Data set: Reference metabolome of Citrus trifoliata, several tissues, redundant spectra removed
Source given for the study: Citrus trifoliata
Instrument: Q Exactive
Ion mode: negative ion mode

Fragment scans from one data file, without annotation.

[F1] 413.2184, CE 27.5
59.013=100,
71.013=10,
85.028=4,
101.023=6,
113.023=5,
371.207=8

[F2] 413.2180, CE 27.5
59.013=100,
71.013=15,
73.028=7,
85.028=6,
101.023=9,
113.023=6,
371.208=5

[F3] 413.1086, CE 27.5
59.012=38,
148.015=8,
176.011=67,
191.034=100,
192.038=5

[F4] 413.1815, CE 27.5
59.012=100

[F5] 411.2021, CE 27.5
57.033=25,
59.012=63,
71.013=7,
137.096=6,
192.115=13,
207.138=100,
208.142=7

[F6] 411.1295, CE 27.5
59.012=21,
71.012=11,
85.028=16,
89.023=10,
93.033=5,
101.023=8,
103.039=30,
113.024=5,
117.033=8,
119.035=5,
119.049=23,
133.065=4,
145.029=48,
161.060=12,
163.039=28,
177.055=5,
205.050=11,
206.118=7,
250.108=7,
265.093=100,
266.097=5,
411.129=46

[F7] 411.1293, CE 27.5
59.012=21,
71.012=12,
85.028=17,
89.023=14,
101.023=9,
103.039=32,
113.023=5,
117.033=10,
119.035=6,
119.049=25,
133.065=5,
145.029=52,
161.060=12,
163.039=25,
177.055=5,
205.050=10,
265.093=100,
266.096=5,
411.128=54

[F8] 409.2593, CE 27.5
59.012=100

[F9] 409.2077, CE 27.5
59.012=100

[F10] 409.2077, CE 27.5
59.012=100

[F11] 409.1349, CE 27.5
57.033=29,
59.012=77,
71.012=36,
73.028=35,
83.013=15,
85.028=76,
87.007=17,
89.023=14,
101.023=35,
103.039=73,
111.007=11,
113.023=14,
119.034=7,
129.018=5,
143.034=7,
161.044=9,
247.082=14,
265.093=37,
307.103=100,
308.107=7,
409.135=48

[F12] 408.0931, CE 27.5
59.012=25,
71.013=12,
72.992=24,
73.028=5,
83.012=5,
85.028=7,
98.024=25,
107.049=8,
111.008=52,
121.028=48,
131.049=10,
134.036=6,
134.060=20,
135.044=77,
143.033=7,
147.044=12,
149.060=20,
154.997=10,
158.060=63,
173.008=12,
175.039=5,
176.071=67,
178.049=7,
179.034=10,
202.050=41,
203.053=6,
205.035=26,
220.061=100

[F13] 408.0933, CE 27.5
59.012=12,
71.013=7,
72.992=23,
73.028=6,
83.013=5,
97.028=7,
98.024=17,
107.049=10,
109.028=4,
111.008=19,
121.028=53,
130.065=7,
132.044=15,
134.036=6,
134.060=8,
135.044=47,
143.034=6,
147.044=18,
149.060=6,
158.060=53,
169.013=14,
176.071=18,
179.034=7,
202.050=12,
205.035=7,
220.061=100,
221.065=4

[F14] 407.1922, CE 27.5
59.012=100

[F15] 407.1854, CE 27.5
59.012=14,
63.023=3,
65.002=9,
109.065=4,
131.085=3,
132.057=23,
133.065=21,
151.076=8,
161.096=4,
164.047=15,
175.075=10,
176.011=7,
187.112=63,
188.115=4,
219.066=47,
220.070=3,
237.077=3,
245.081=5,
407.186=100

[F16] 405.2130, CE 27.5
55.017=2,
57.033=2,
59.012=34,
61.987=2,
71.012=24,
72.992=2,
73.028=7,
83.012=4,
85.028=9,
85.064=3,
87.008=2,
89.023=11,
95.013=2,
99.008=4,
101.023=14,
113.023=7,
119.034=5,
120.996=2,
155.143=7,
161.045=2,
181.159=3,
199.133=16,
225.149=3,
363.202=2,
405.213=100

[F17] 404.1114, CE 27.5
61.987=13,
266.046=37,
267.052=7,
278.082=8,
292.061=12,
306.077=20,
307.085=36,
322.108=100,
323.111=10

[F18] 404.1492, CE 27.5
58.028=8,
59.012=13,
74.023=14,
86.024=7,
87.055=6,
99.055=13,
114.055=10,
128.034=36,
135.055=5,
143.045=50,
146.045=4,
156.066=7,
160.006=17,
177.033=8,
179.046=9,
210.088=10,
254.078=20,
272.089=35,
288.066=12,
306.076=100,
307.080=5

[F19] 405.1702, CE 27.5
59.012=4,
61.987=3,
65.002=8,
107.013=4,
107.049=5,
129.070=3,
131.049=5,
132.057=22,
149.060=12,
151.003=10,
161.096=4,
164.047=17,
173.060=14,
187.112=66,
217.050=50,
230.094=3,
253.159=11,
405.170=100

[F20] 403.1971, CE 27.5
59.012=100,
69.033=7,
71.012=31,
73.028=10,
85.028=11,
87.007=20,
89.023=19,
101.023=20,
113.023=15,
119.034=6,
153.091=9,
161.045=4,
193.050=6,
241.144=24,
283.060=4,
403.197=36

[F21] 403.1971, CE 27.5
59.012=42,
71.012=19,
71.049=3,
73.028=2,
83.012=2,
85.028=6,
89.023=11,
95.013=2,
101.023=12,
113.023=6,
119.034=4,
123.080=2,
179.143=3,
223.133=16,
241.144=3,
403.197=100

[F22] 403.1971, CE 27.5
59.012=100,
71.013=21,
73.028=7,
85.028=5,
89.023=13,
101.023=12,
113.023=12,
119.034=5,
169.013=7,
184.037=4,
199.061=4,
241.144=5,
403.199=13

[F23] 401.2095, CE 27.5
59.012=21,
61.987=5,
71.013=6,
89.023=7,
121.028=100,
181.064=7,
225.055=6,
289.144=7,
299.127=6,
305.746=4,
313.071=27,
330.307=4,
341.110=8,
357.062=5

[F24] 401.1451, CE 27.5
59.012=9,
71.012=6,
85.028=4,
103.039=6,
121.028=100,
135.044=14,
135.065=4,
153.018=5,
195.029=5,
265.093=8

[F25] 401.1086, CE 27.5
57.033=5,
59.012=14,
71.012=14,
72.992=4,
75.007=30,
85.028=14,
87.007=12,
89.023=4,
99.007=6,
101.023=4,
129.018=20,
149.023=30,
159.029=7,
164.047=34,
177.040=100,
195.050=78,
223.061=55,
401.108=70

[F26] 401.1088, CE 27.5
57.033=8,
59.012=15,
71.012=17,
72.992=6,
75.007=30,
85.028=22,
87.007=5,
89.023=6,
99.008=12,
108.020=4,
109.028=5,
121.028=14,
129.018=28,
147.044=8,
149.023=96,
152.010=6,
159.029=6,
164.047=75,
177.040=28,
179.070=5,
195.050=66,
208.037=7,
223.061=100,
224.064=6,
401.108=21

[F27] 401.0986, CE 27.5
59.013=11,
61.987=20,
85.017=4,
89.023=5,
121.028=40,
280.024=6,
282.041=5,
308.056=30,
313.072=9,
322.072=18,
323.079=50,
324.081=7,
338.103=100,
339.107=13,
347.863=5,
357.058=6

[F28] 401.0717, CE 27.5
59.013=12,
67.018=7,
71.012=5,
72.992=36,
73.028=5,
81.033=11,
83.013=10,
85.028=9,
93.033=38,
95.049=6,
101.024=5,
105.033=4,
107.049=15,
108.021=7,
109.029=7,
111.008=92,
121.029=22,
123.044=43,
133.028=20,
135.044=23,
143.034=7,
149.024=5,
151.039=100,
152.042=5,
154.998=14,
173.008=26,
179.034=14,
205.035=38

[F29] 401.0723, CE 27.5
59.012=21,
67.018=11,
71.012=13,
72.992=32,
73.028=10,
83.013=18,
85.028=8,
93.033=49,
95.049=12,
97.028=11,
105.033=10,
107.049=24,
108.021=17,
109.028=15,
111.008=100,
119.049=11,
121.029=32,
123.044=71,
133.028=18,
134.036=10,
135.044=56,
143.034=11,
151.039=54,
163.038=8,
169.013=16,
173.008=20,
179.034=27,
205.035=17

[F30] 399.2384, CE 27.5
57.033=11,
59.012=19,
71.012=70,
73.028=10,
83.013=13,
85.028=61,
87.044=32,
89.023=9,
95.013=19,
99.008=13,
101.023=11,
113.023=100,
151.039=4,
161.045=7,
399.238=35
